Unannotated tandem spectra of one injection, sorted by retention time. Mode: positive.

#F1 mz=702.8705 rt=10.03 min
{"peaks": {"700.5250": 8, "675.8287": 9, "638.4368": 8, "504.8796": 8, "482.8161": 11, "438.2993": 10, "430.9234": 13, "363.9462": 9, "362.9320": 44, "340.2936": 10, "339.2885": 18, "337.2774": 17, "308.3070": 8, "294.9382": 27, "264.2706": 10, "263.1362": 9, "226.9539": 100, "221.1093": 9, "200.9581": 10, "184.0762": 29, "183.0974": 12, "158.9671": 15}}

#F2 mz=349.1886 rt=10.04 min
{"peaks": {"349.1855": 100, "347.1949": 20, "347.1653": 16, "333.2173": 12, "237.1118": 23, "230.0734": 20, "180.0803": 39}}

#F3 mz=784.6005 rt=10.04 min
{"peaks": {"782.5895": 13, "781.5660": 14, "736.8204": 14, "723.4964": 14, "641.5937": 16, "641.3013": 12, "626.8237": 12, "597.4807": 14, "556.8389": 13, "501.1926": 12, "398.8752": 17, "378.9132": 14, "338.3008": 13, "337.2825": 17, "308.9013": 12, "226.9495": 28, "208.0043": 19, "184.0745": 100, "183.0913": 50, "166.0623": 13, "158.9621": 12, "115.0874": 11}}

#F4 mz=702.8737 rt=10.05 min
{"peaks": {"582.8633": 7, "551.2373": 9, "509.3478": 8, "466.5295": 13, "430.9167": 8, "362.9305": 25, "353.1424": 8, "340.3029": 8, "339.2885": 21, "294.9431": 13, "282.1436": 8, "281.2885": 7, "279.2675": 8, "247.2419": 9, "240.1215": 9, "229.0091": 7, "228.9579": 8, "227.9601": 29, "226.9541": 100, "184.0742": 14, "183.1755": 8, "158.9667": 20}}

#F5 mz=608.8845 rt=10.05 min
{"peaks": {"606.4436": 15, "589.3823": 13, "577.2457": 13, "475.2935": 13, "414.8839": 17, "354.2428": 12, "336.9325": 23, "300.8983": 14, "298.9303": 12, "282.3163": 17, "270.9848": 20, "268.9627": 12, "254.1110": 17, "226.9537": 18, "203.0059": 14, "200.9553": 100, "198.9684": 15, "197.9759": 19, "196.1236": 15, "135.0005": 15, "132.9919": 15, "129.9887": 17}}

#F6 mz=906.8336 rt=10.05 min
{"peaks": {"903.5791": 22, "842.7623": 21, "842.6077": 28, "801.7366": 21, "797.5439": 20, "772.9782": 18, "754.0449": 19, "695.8000": 22, "684.8402": 18, "634.8945": 20, "576.3185": 21, "566.8952": 43, "540.9083": 18, "518.8646": 20, "501.4466": 19, "498.9065": 34, "434.8977": 23, "430.9208": 78, "363.9401": 18, "362.9288": 58, "336.9240": 20, "226.9524": 100}}

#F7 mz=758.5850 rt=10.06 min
{"peaks": {"758.5962": 25, "756.4720": 13, "755.4938": 12, "755.4446": 13, "575.5161": 12, "566.9022": 14, "488.8874": 12, "483.2666": 13, "469.3458": 12, "420.8863": 23, "366.3116": 12, "364.2804": 13, "363.2935": 17, "338.2780": 12, "337.2756": 26, "336.9331": 16, "265.9718": 12, "226.9524": 65, "185.0767": 19, "184.0746": 100, "183.0912": 89, "158.9693": 13}}

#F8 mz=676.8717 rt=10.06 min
{"peaks": {"519.8533": 14, "467.5458": 11, "454.8395": 11, "407.1614": 11, "404.9172": 20, "378.9179": 13, "336.9306": 37, "315.0635": 11, "284.1999": 11, "272.9795": 11, "265.9639": 25, "226.9539": 22, "200.9573": 100, "197.9815": 15, "185.0810": 29, "184.0758": 62, "175.1260": 11, "158.9668": 24, "140.9618": 13, "135.0014": 14, "121.0993": 13, "98.9849": 14}}

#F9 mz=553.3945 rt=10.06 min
{"peaks": {"553.4006": 63, "551.7560": 20, "551.6406": 82, "551.3554": 33, "550.6258": 20, "550.3079": 17, "492.5477": 18, "451.3784": 17, "404.9196": 19, "390.8551": 18, "354.8536": 19, "314.1850": 26, "313.1820": 100, "312.9194": 21, "312.1805": 27, "282.3108": 18, "263.2018": 50, "226.9537": 66, "216.9173": 22, "180.0697": 23, "158.9627": 42, "135.0031": 20}}

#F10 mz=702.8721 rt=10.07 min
{"peaks": {"573.0361": 7, "565.3395": 6, "561.5319": 7, "497.2351": 6, "430.9197": 8, "366.9366": 6, "362.9308": 16, "340.2961": 11, "339.2885": 22, "326.2821": 7, "302.2966": 6, "300.8845": 6, "298.9162": 6, "294.9411": 13, "245.9356": 7, "228.9669": 6, "227.9579": 13, "226.9550": 100, "184.0722": 25, "160.9679": 6, "158.9648": 15, "146.9888": 7}}

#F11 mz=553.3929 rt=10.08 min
{"peaks": {"551.8356": 41, "551.6411": 76, "551.3704": 53, "550.8075": 34, "550.6362": 75, "492.5598": 42, "431.3771": 38, "422.8206": 33, "389.2828": 34, "362.8612": 38, "352.9031": 35, "336.9221": 63, "329.1680": 45, "313.1807": 100, "312.8665": 42, "263.2008": 48, "254.2791": 37, "226.9505": 46, "224.9433": 35, "216.9358": 34, "200.9524": 37, "146.9767": 44}}

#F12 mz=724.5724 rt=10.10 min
{"peaks": {"724.5742": 100, "721.6275": 15, "685.4476": 31, "685.2674": 16, "682.4962": 22, "665.4735": 33, "638.4620": 15, "628.5361": 16, "587.5506": 17, "586.3020": 15, "480.9070": 17, "454.9329": 16, "454.3134": 17, "401.9136": 15, "386.2613": 16, "279.2827": 19, "270.9806": 15, "263.1297": 17, "226.9546": 50, "209.0791": 16, "200.9496": 18, "164.0129": 18}}

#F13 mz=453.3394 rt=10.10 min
{"peaks": {"451.2413": 19, "413.2721": 10, "413.0860": 7, "411.3324": 7, "386.3278": 10, "386.1635": 9, "385.3054": 27, "385.1825": 18, "322.8723": 13, "317.2008": 10, "301.1491": 15, "275.2068": 13, "255.1272": 10, "211.0926": 9, "205.0490": 25, "189.1493": 17, "188.0424": 16, "187.0386": 100, "162.9384": 10, "123.1182": 13}}

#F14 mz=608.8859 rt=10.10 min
{"peaks": {"606.4136": 12, "573.6175": 13, "568.4432": 11, "566.4142": 11, "430.8647": 12, "413.2559": 12, "381.2981": 11, "336.9279": 22, "335.2184": 13, "284.3291": 16, "282.3102": 24, "279.1996": 12, "268.9695": 12, "226.9529": 32, "202.9520": 11, "200.9534": 100, "198.9600": 11, "177.1201": 12, "158.9657": 23, "141.1438": 13, "135.0401": 14, "135.0041": 12}}

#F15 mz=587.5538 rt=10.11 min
{"peaks": {"587.5560": 100, "585.5764": 25, "585.5331": 25, "585.2490": 19, "501.4956": 21, "459.3370": 21, "454.3134": 21, "404.9076": 19, "354.9999": 21, "341.2061": 23, "338.3410": 20, "326.8828": 24, "325.3374": 20, "322.8688": 39, "315.1836": 21, "270.9872": 19, "226.9609": 26, "222.0870": 25, "200.9532": 25, "158.9665": 30, "129.9873": 26, "120.9658": 27}}

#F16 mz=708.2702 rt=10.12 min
{"peaks": {"705.4031": 7, "670.2501": 19, "669.2420": 54, "668.2520": 35, "667.2427": 100, "626.8287": 7, "548.8015": 8, "542.5480": 7, "444.8946": 8, "439.2081": 9, "436.3308": 7, "378.9196": 10, "339.3008": 7, "336.9368": 8, "270.9785": 8, "243.9453": 8, "226.9579": 11, "216.9275": 13, "200.9592": 8, "184.0763": 7, "173.1196": 9, "137.0573": 8}}

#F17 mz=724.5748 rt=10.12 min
{"peaks": {"724.5753": 100, "721.5006": 23, "685.4398": 48, "683.2414": 24, "681.4904": 43, "639.2769": 25, "627.5334": 22, "626.5248": 37, "562.8674": 25, "540.5103": 25, "536.2896": 26, "522.8707": 23, "521.8836": 24, "515.8814": 25, "361.2896": 22, "354.9024": 28, "265.9621": 24, "227.9532": 23, "226.9528": 48, "197.9759": 27, "184.0736": 25, "164.0094": 32}}

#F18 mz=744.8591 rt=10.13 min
{"peaks": {"742.4548": 24, "741.5759": 23, "677.5527": 24, "609.7513": 23, "584.5557": 26, "567.5563": 26, "566.5663": 25, "430.9143": 23, "404.9166": 24, "336.9342": 68, "318.3112": 28, "282.2799": 24, "270.9803": 41, "268.9434": 23, "265.9678": 37, "226.9501": 70, "216.9270": 25, "200.9524": 41, "184.1006": 28, "184.0743": 100, "183.0920": 46, "158.9669": 22}}

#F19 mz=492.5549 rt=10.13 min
{"peaks": {"492.5550": 100, "490.5433": 15, "477.3392": 9, "473.3690": 15, "429.3376": 12, "381.3175": 9, "355.1874": 10, "349.8999": 14, "330.8868": 21, "308.9013": 12, "292.1493": 14, "290.8954": 12, "242.9135": 17, "240.9189": 30, "226.1239": 11, "222.9114": 35, "208.9497": 9, "202.9208": 10, "187.0425": 16, "158.9693": 13, "141.9583": 11, "128.1460": 11}}

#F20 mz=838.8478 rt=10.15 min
{"peaks": {"836.0536": 15, "778.5324": 15, "772.5965": 16, "769.6124": 18, "768.6002": 34, "766.7770": 17, "748.4810": 15, "709.5467": 18, "680.7891": 15, "651.3344": 16, "571.8029": 17, "499.9281": 17, "447.9221": 22, "430.9211": 100, "362.9315": 35, "294.9405": 28, "265.9718": 15, "226.9577": 48, "208.9986": 19, "184.0775": 34, "172.1130": 19, "129.9887": 20}}

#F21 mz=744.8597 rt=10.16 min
{"peaks": {"742.5555": 32, "584.5699": 21, "573.4268": 25, "567.6132": 25, "567.5662": 24, "566.5670": 35, "505.3403": 23, "405.2280": 23, "404.9192": 35, "362.9332": 27, "337.0025": 31, "336.9275": 47, "301.1055": 22, "294.9385": 21, "277.9639": 26, "270.9763": 34, "265.9686": 36, "226.9538": 43, "200.9601": 41, "185.0821": 21, "184.0751": 100, "183.0919": 21}}

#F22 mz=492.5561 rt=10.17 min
{"peaks": {"492.5583": 100, "360.3256": 16, "358.1341": 16, "357.1469": 17, "335.1455": 16, "279.2062": 16, "251.1344": 15, "245.1248": 15, "243.9142": 19, "242.2975": 18, "241.0291": 14, "240.9214": 18, "230.9285": 14, "226.9537": 29, "204.9073": 15, "200.9270": 17, "195.1049": 19, "175.0944": 13, "158.9593": 26, "135.0008": 13, "126.0258": 13, "90.9800": 20}}

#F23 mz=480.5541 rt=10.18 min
{"peaks": {"480.5540": 100, "478.3355": 5, "478.2876": 7, "478.1440": 5, "477.3088": 11, "449.2162": 5, "413.2762": 7, "412.8434": 6, "350.9505": 9, "346.8539": 9, "324.8709": 6, "300.8741": 11, "298.9131": 8, "279.1962": 6, "270.3029": 8, "240.9209": 8, "230.9316": 6, "214.2591": 6, "200.9581": 7, "162.9435": 9, "140.9618": 5, "135.0031": 7}}

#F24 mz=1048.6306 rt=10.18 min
{"peaks": {"983.6813": 29, "938.7467": 26, "917.3875": 26, "913.6506": 46, "912.6537": 50, "776.9284": 25, "709.8555": 27, "703.4481": 25, "645.1223": 24, "643.9349": 35, "570.8610": 27, "511.5719": 25, "422.2618": 24, "393.2194": 31, "391.8669": 32, "369.4341": 24, "362.9332": 24, "351.1779": 32, "349.9334": 25, "226.9530": 100, "211.0984": 26, "129.0487": 26}}

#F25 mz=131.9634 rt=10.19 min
{"peaks": {"118.0526": 36, "117.0621": 31, "106.0651": 100}}

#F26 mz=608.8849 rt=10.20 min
{"peaks": {"606.4525": 20, "606.3652": 19, "568.4488": 19, "565.8081": 21, "520.5823": 20, "507.8757": 19, "499.4654": 19, "365.0519": 19, "336.9292": 39, "282.3242": 21, "279.1264": 18, "270.9816": 19, "269.3026": 18, "265.9679": 22, "226.9544": 54, "205.1524": 28, "202.9577": 23, "201.9590": 23, "200.9552": 100, "158.9633": 25, "135.0036": 24, "129.9898": 21}}

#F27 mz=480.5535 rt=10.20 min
{"peaks": {"480.5558": 100, "478.5227": 5, "478.2484": 6, "441.2459": 8, "437.3374": 6, "433.8484": 5, "371.1689": 6, "343.2305": 6, "343.1942": 5, "286.3479": 5, "270.3207": 5, "265.2810": 7, "243.2930": 7, "242.2820": 6, "229.2742": 8, "203.0201": 6, "200.9581": 7, "179.0696": 6, "164.0810": 5, "158.9643": 6, "147.9967": 7, "140.9618": 6}}

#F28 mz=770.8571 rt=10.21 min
{"peaks": {"769.1485": 12, "768.6001": 15, "711.5374": 11, "709.5080": 13, "704.4578": 21, "703.4760": 14, "629.5419": 11, "498.9451": 11, "498.9051": 11, "431.9257": 16, "430.9188": 43, "391.3392": 11, "362.9291": 66, "294.9438": 14, "236.1352": 13, "226.9535": 100, "195.0066": 13, "186.0792": 13, "185.0800": 11, "184.0756": 44, "183.0883": 24, "158.9630": 33}}

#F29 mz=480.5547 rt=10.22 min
{"peaks": {"480.5574": 100, "477.9351": 7, "477.7828": 5, "477.4218": 6, "414.2761": 5, "410.1909": 5, "406.6515": 3, "322.8795": 10, "310.3477": 3, "305.2326": 6, "277.0985": 8, "275.1209": 6, "271.1150": 5, "270.3185": 6, "266.1082": 7, "256.3052": 9, "242.2843": 6, "230.9285": 5, "230.0583": 6, "193.0836": 6, "189.0754": 6, "159.9671": 7}}

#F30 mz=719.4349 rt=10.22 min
{"peaks": {"719.4298": 100, "515.1991": 15, "468.8635": 16, "443.9339": 16, "388.8471": 20, "379.2645": 17, "379.1133": 16, "378.9134": 37, "378.3000": 19, "362.9301": 16, "336.9320": 18, "310.9194": 25, "270.9872": 16, "244.9815": 30, "242.9403": 17, "226.9522": 55, "200.9537": 33, "193.0753": 17, "184.0718": 48, "183.0955": 28, "175.0470": 16, "158.9651": 27}}

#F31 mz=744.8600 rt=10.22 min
{"peaks": {"722.7133": 30, "683.5300": 34, "675.6321": 30, "675.4873": 39, "667.2412": 62, "551.5068": 31, "526.8328": 29, "472.9144": 30, "404.9217": 87, "338.9270": 28, "338.2642": 28, "337.9458": 33, "336.9327": 31, "270.9786": 90, "265.9717": 41, "226.9545": 52, "216.9241": 29, "200.9552": 77, "185.0821": 28, "184.0752": 100, "183.0886": 34, "135.0087": 42}}

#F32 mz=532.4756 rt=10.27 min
{"peaks": {"532.4789": 100, "529.3894": 10, "466.3932": 12, "451.8606": 9, "405.2200": 14, "356.9073": 10, "352.9405": 10, "329.2383": 14, "302.8485": 13, "298.9181": 17, "259.9146": 13, "229.0121": 12, "226.9477": 12, "200.9491": 10, "191.0536": 13, "191.0288": 12, "190.9216": 10, "178.9125": 12, "158.9650": 22, "146.9864": 13, "137.1342": 10, "107.9675": 11}}

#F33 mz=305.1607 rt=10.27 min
{"peaks": {"305.1590": 100, "275.1276": 43, "212.2363": 32, "145.0720": 12, "102.9988": 24, "91.0543": 61}}

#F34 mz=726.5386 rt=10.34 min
{"peaks": {"724.5367": 10, "687.4520": 9, "685.4480": 15, "682.4701": 17, "681.4761": 21, "667.2549": 10, "664.4730": 10, "540.4928": 17, "526.8465": 9, "369.1243": 9, "339.2912": 12, "267.2717": 9, "242.9268": 9, "216.9270": 14, "164.0074": 15, "158.9655": 16, "141.9607": 11, "129.9887": 10, "129.0611": 14, "120.0917": 12, "119.0862": 100, "103.0493": 10}}

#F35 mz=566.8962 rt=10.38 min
{"peaks": {"564.3746": 7, "522.5568": 6, "521.2700": 8, "497.4260": 8, "480.8372": 7, "465.2292": 7, "464.5126": 6, "410.8657": 6, "356.2872": 6, "310.9229": 6, "298.9190": 8, "294.9409": 6, "282.3142": 6, "228.9519": 9, "227.9599": 7, "227.0076": 6, "226.9543": 100, "161.0235": 8, "158.9645": 46, "135.0031": 8, "98.0939": 6, "90.9781": 7}}

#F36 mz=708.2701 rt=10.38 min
{"peaks": {"705.4807": 9, "704.5101": 8, "704.4719": 13, "685.2737": 7, "685.2396": 9, "670.2446": 12, "669.2378": 44, "668.2508": 40, "667.7591": 10, "667.2448": 100, "639.4279": 7, "589.3099": 8, "560.8860": 8, "483.8137": 8, "416.1091": 9, "364.9341": 7, "310.9229": 11, "300.0393": 9, "226.9524": 15, "200.9524": 7, "160.9679": 8, "158.9668": 7}}

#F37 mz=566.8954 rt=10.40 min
{"peaks": {"533.3715": 7, "498.3674": 6, "431.1911": 7, "374.9167": 8, "371.1651": 5, "366.8909": 7, "358.2584": 5, "326.8972": 6, "312.3271": 6, "310.3196": 7, "298.9123": 10, "294.9568": 6, "283.2579": 5, "279.1231": 5, "267.0180": 6, "227.9612": 10, "226.9545": 100, "172.1234": 7, "159.9721": 8, "158.9656": 57, "139.0332": 7, "90.9781": 13}}

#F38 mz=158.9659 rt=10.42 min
{"peaks": {"157.0979": 30, "147.0853": 32, "146.0834": 54, "145.0775": 100, "131.0596": 36, "123.9676": 32, "118.0656": 23}}

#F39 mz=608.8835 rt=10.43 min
{"peaks": {"606.4730": 10, "606.4258": 15, "606.3603": 10, "605.4279": 11, "587.7215": 11, "538.6082": 10, "520.5994": 12, "431.8443": 13, "336.9297": 17, "309.9726": 10, "282.3142": 17, "271.9742": 12, "270.9806": 19, "267.9750": 10, "265.9641": 27, "226.9536": 31, "222.0900": 10, "209.0820": 10, "201.9542": 12, "200.9550": 100, "159.9620": 10, "158.9617": 17}}

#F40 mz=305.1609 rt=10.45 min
{"peaks": {"305.1579": 100, "301.2644": 18, "290.1864": 18, "263.1620": 32, "212.2374": 77, "175.1155": 32, "91.0551": 65}}

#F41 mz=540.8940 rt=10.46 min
{"peaks": {"539.3697": 16, "538.5963": 18, "538.4255": 13, "537.5941": 14, "504.3297": 18, "405.2401": 13, "382.3637": 14, "286.3161": 17, "270.9757": 20, "270.3225": 18, "265.9732": 14, "238.9911": 18, "233.1142": 16, "226.9519": 37, "202.9917": 27, "202.9548": 13, "201.9524": 19, "200.9537": 100, "159.9721": 17, "158.9676": 25, "135.1139": 13, "129.9887": 54}}

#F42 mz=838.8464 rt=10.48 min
{"peaks": {"838.8585": 12, "835.6337": 35, "781.5562": 15, "768.5801": 17, "766.5786": 12, "709.5109": 14, "610.8527": 15, "572.8503": 14, "568.8276": 15, "498.9037": 14, "430.9155": 77, "413.2709": 13, "404.2871": 14, "369.2084": 13, "364.9355": 15, "362.9282": 47, "294.9433": 21, "226.9533": 100, "184.0682": 23, "162.9384": 13, "158.9650": 14, "134.9962": 15}}

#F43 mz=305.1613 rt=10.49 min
{"peaks": {"305.1617": 100, "290.1796": 26, "289.1465": 13, "235.0966": 22, "213.2452": 32, "212.2391": 81, "91.0521": 17}}

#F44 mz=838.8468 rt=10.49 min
{"peaks": {"836.6460": 23, "795.6230": 18, "778.6306": 18, "667.5657": 17, "658.7844": 18, "596.3652": 17, "566.9070": 24, "566.7553": 21, "505.8863": 17, "504.9869": 18, "498.9145": 26, "495.9711": 16, "437.2043": 15, "430.9205": 81, "363.9311": 23, "362.9291": 68, "352.9181": 15, "294.9332": 26, "266.9725": 15, "226.9556": 100, "183.0893": 16, "158.9670": 20}}

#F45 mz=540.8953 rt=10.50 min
{"peaks": {"539.2664": 20, "510.3500": 26, "440.1972": 20, "401.3752": 19, "361.0362": 20, "357.1028": 25, "336.9326": 43, "310.8773": 22, "300.8845": 20, "271.9775": 24, "270.9844": 65, "270.9348": 21, "268.9695": 25, "268.9387": 20, "265.9672": 39, "261.9978": 19, "226.9549": 35, "205.1182": 21, "202.9577": 22, "202.0514": 19, "200.9552": 100, "158.9693": 41}}

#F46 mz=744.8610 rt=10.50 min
{"peaks": {"609.0390": 24, "573.3411": 26, "540.8983": 45, "537.8439": 28, "488.8742": 24, "474.9438": 70, "472.9125": 39, "446.8992": 23, "430.9498": 23, "430.9167": 28, "404.9218": 100, "401.9655": 24, "401.9368": 22, "336.9331": 58, "322.9689": 23, "288.1626": 24, "270.9783": 28, "265.9677": 52, "226.9550": 85, "184.0764": 89, "183.1647": 23, "183.0920": 23}}

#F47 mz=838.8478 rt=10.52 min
{"peaks": {"773.5162": 19, "704.8694": 21, "616.7942": 17, "566.8909": 29, "499.8996": 20, "498.9211": 21, "497.7900": 16, "496.9156": 15, "493.1474": 19, "431.9306": 24, "430.9202": 100, "362.9300": 79, "295.9408": 19, "294.9394": 36, "270.9937": 18, "228.2447": 17, "227.9622": 16, "226.9540": 86, "207.9972": 17, "158.9659": 34, "149.0177": 18, "135.0031": 26}}

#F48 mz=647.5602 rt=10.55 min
{"peaks": {"647.5655": 100, "644.4653": 16, "614.3747": 10, "580.8711": 9, "576.4810": 10, "556.8305": 9, "543.4988": 9, "501.0233": 9, "497.3105": 10, "476.3223": 9, "472.3001": 9, "443.9464": 8, "431.3151": 9, "376.8923": 9, "375.9455": 12, "336.9347": 16, "270.9806": 11, "265.9703": 9, "226.9493": 10, "200.9505": 13, "197.0752": 9, "158.9656": 9}}

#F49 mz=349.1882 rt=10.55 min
{"peaks": {"349.1866": 100, "301.8795": 13, "291.1704": 13, "277.1383": 18, "233.1568": 24, "215.1105": 20, "214.2561": 5, "214.0843": 24, "192.0369": 19, "173.0778": 21, "150.1301": 19, "142.0982": 22, "111.0057": 16, "93.0705": 14}}

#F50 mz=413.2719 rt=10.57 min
{"peaks": {"411.3526": 54, "373.1731": 52, "371.1574": 19, "302.1493": 52, "301.1400": 45, "300.8845": 29, "288.1694": 40, "256.2697": 35, "248.1754": 50, "209.0791": 100, "179.0669": 42, "159.0697": 13, "152.0430": 43, "150.1300": 51, "116.0523": 33}}

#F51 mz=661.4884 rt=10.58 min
{"peaks": {"661.4908": 100, "659.5280": 34, "659.3025": 38, "658.6344": 44, "650.8672": 28, "599.5577": 31, "499.8124": 30, "436.3308": 42, "379.2839": 33, "348.2601": 31, "347.2951": 30, "337.2729": 33, "331.1751": 35, "323.1465": 54, "265.9625": 32, "226.9561": 96, "221.1241": 31, "200.9616": 30, "177.0248": 33, "173.0804": 28, "158.9615": 33, "151.0386": 31}}

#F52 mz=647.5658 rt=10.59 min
{"peaks": {"647.5647": 100, "645.5520": 4, "642.6427": 2, "638.7789": 3, "589.5225": 2, "572.9266": 3, "498.4252": 3, "475.2718": 2, "444.2904": 2, "373.3192": 3, "341.3115": 2, "336.9258": 3, "278.2991": 2, "265.2810": 2, "242.9292": 5, "239.9653": 3, "226.9507": 5, "158.9652": 3, "137.0620": 2, "135.0063": 3, "129.9909": 3, "123.0409": 3}}

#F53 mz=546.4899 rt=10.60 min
{"peaks": {"546.4905": 100, "544.4132": 24, "544.2664": 18, "543.3828": 18, "543.2576": 22, "525.8466": 18, "489.3847": 22, "419.3102": 20, "398.8712": 18, "362.8688": 22, "345.1843": 17, "298.9234": 31, "255.1208": 23, "238.1150": 18, "230.9346": 27, "209.0820": 20, "176.1151": 17, "175.1550": 24, "158.9707": 25, "140.9609": 26, "123.0453": 21, "111.0770": 24}}

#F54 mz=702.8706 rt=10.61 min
{"peaks": {"699.5162": 6, "681.5630": 7, "636.8488": 7, "566.9069": 8, "529.2521": 7, "430.9265": 16, "430.8565": 8, "428.8470": 7, "405.8493": 9, "367.2302": 9, "362.9322": 35, "339.2913": 10, "296.9482": 7, "294.9466": 9, "292.9233": 8, "227.9544": 7, "226.9535": 100, "185.0929": 9, "184.0724": 7, "158.9644": 15, "149.1295": 7, "129.9864": 7}}

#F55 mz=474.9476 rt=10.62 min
{"peaks": {"473.4326": 21, "473.3531": 36, "473.2765": 27, "429.3747": 18, "416.4664": 18, "387.1536": 22, "341.1510": 17, "309.1638": 17, "287.2377": 21, "277.1416": 17, "272.9926": 22, "272.1285": 17, "270.9806": 34, "255.1177": 19, "233.0504": 19, "226.9553": 23, "203.0031": 22, "202.9636": 17, "200.9529": 100, "136.0039": 20, "135.0042": 37, "132.9850": 18}}

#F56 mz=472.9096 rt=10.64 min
{"peaks": {"471.3352": 40, "402.8478": 22, "351.1630": 27, "348.9289": 18, "299.1403": 17, "265.9654": 23, "262.8941": 29, "251.1281": 21, "244.8943": 22, "221.9743": 31, "211.0992": 18, "200.9550": 61, "198.9572": 22, "179.1069": 17, "158.9668": 22, "137.0597": 22, "136.0062": 25, "135.0041": 100, "132.9873": 34, "123.0806": 21, "123.0447": 60, "96.0917": 23}}

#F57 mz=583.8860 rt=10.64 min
{"peaks": {"581.2357": 30, "581.0534": 48, "518.3525": 37, "497.9454": 35, "466.8661": 35, "413.3045": 33, "398.8809": 31, "330.3679": 34, "321.1842": 37, "304.2702": 32, "298.9269": 35, "279.1929": 35, "261.1577": 38, "244.9317": 42, "243.9461": 100, "241.9167": 31, "226.9527": 62, "216.9270": 31, "137.0597": 37, "135.0000": 30, "107.9613": 36, "106.9524": 32}}

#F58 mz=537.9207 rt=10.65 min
{"peaks": {"535.3187": 41, "497.2440": 42, "481.3567": 53, "468.8075": 44, "405.2201": 49, "351.1779": 54, "336.9331": 45, "291.1195": 43, "283.2814": 59, "279.1255": 41, "275.1210": 41, "271.1183": 45, "249.1797": 41, "242.8462": 59, "230.9376": 49, "226.9527": 80, "200.9493": 100, "198.9740": 48, "197.9835": 69, "158.9622": 80, "129.9864": 60, "125.1003": 53}}

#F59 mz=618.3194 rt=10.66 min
{"peaks": {"578.2989": 16, "577.4323": 8, "577.2879": 11, "530.8374": 8, "524.2299": 13, "523.2260": 43, "522.2309": 27, "521.2307": 100, "372.1166": 8, "335.0710": 17, "334.0721": 9, "333.0714": 41, "321.2972": 13, "317.0659": 8, "315.0609": 27, "307.1514": 8, "298.1463": 9, "216.9300": 8, "211.1013": 8, "200.9525": 9, "160.0250": 8, "158.9668": 7}}

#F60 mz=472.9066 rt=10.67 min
{"peaks": {"471.3163": 13, "447.8716": 13, "433.4257": 14, "406.2985": 12, "363.1873": 12, "336.9587": 15, "336.9222": 14, "275.1573": 13, "270.9833": 33, "268.9630": 14, "265.9660": 25, "239.9612": 13, "226.9553": 45, "221.9773": 14, "202.0457": 14, "200.9536": 100, "171.1014": 17, "171.0728": 15, "158.9643": 13, "153.0533": 14, "135.0024": 31, "132.9919": 21}}

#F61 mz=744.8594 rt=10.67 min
{"peaks": {"603.3502": 33, "567.8740": 33, "539.8674": 27, "469.9395": 30, "447.9095": 27, "407.8966": 30, "406.9526": 33, "404.9517": 31, "404.9174": 66, "362.9261": 51, "336.9290": 82, "294.9510": 31, "270.9814": 96, "268.9467": 30, "265.9668": 50, "259.9306": 30, "226.9540": 71, "200.9550": 72, "185.0798": 41, "184.0738": 47, "183.0936": 100, "124.0142": 39}}

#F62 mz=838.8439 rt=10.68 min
{"peaks": {"768.6022": 19, "707.5244": 14, "698.2433": 13, "687.4938": 15, "639.4078": 13, "614.4882": 13, "608.9604": 15, "566.9019": 35, "558.9082": 15, "500.9877": 15, "499.9014": 14, "498.9122": 24, "430.9183": 100, "363.9315": 13, "362.9324": 80, "331.1714": 14, "294.9426": 40, "281.9197": 14, "226.9528": 66, "184.0801": 20, "132.9873": 15, "120.9877": 13}}

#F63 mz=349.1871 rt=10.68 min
{"peaks": {"349.1848": 100, "347.3470": 17, "347.2580": 19, "347.0763": 11, "304.0342": 17, "289.2989": 25, "259.1675": 21, "216.9270": 22, "163.0781": 10, "150.1349": 28, "124.0873": 25}}

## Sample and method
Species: Homo sapiens
MS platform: maXis
Preparation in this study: Sputum extracted sequentially with ethyl acetate then methanol, dried and redissolved in methanol. Bruker maXis qTOF, water/acetonitrile gradient with 0.1% formic acid, 840 s run, positive ion data-dependent MS/MS.
Material: sputum
Clinical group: cystic fibrosis
Method: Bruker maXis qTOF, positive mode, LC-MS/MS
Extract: ethyl acetate then methanol
Dataset: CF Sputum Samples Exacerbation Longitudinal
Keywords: cystic fibrosis, sputum
Repository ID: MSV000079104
